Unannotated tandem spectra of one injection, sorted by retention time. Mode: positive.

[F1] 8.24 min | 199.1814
126.092,9 152.099,2 153.106,2 154.114,17 155.090,100 181.097,5

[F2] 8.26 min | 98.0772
55.935,3 56.942,13 56.965,100 70.055,6 70.065,4 72.937,16 74.975,1 87.004,13 90.948,9 96.009,3 98.078,60

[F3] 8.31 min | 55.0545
51.023,1 52.935,1 53.002,19 53.039,38 55.055,100

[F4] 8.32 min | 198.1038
112.945,1 125.088,7 126.092,3 151.095,1 152.071,2 152.103,1 153.111,19 154.087,100 155.090,14 174.985,2 180.093,6 198.104,75

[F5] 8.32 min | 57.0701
53.002,100

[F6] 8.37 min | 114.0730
55.054,1 55.935,1 68.049,2 72.044,2 72.081,5 72.937,100 73.047,11 86.060,2 86.071,9 90.948,63 91.057,44 93.037,1 104.082,3 108.958,16

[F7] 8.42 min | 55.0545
51.023,1 53.002,18 53.039,36 55.054,100

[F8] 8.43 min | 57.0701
53.002,100

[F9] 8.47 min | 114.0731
55.054,1 55.934,1 68.049,2 72.044,1 72.081,5 72.937,100 73.047,11 79.021,1 86.060,1 86.071,8 90.948,67 91.057,49 104.082,2 108.958,19

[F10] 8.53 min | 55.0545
51.023,3 53.003,18 53.039,35 55.054,100

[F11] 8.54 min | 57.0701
53.002,100

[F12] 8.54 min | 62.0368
59.521,19 62.037,100

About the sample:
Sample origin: Homo sapiens
Method: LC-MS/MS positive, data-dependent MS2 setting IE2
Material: saliva
Title: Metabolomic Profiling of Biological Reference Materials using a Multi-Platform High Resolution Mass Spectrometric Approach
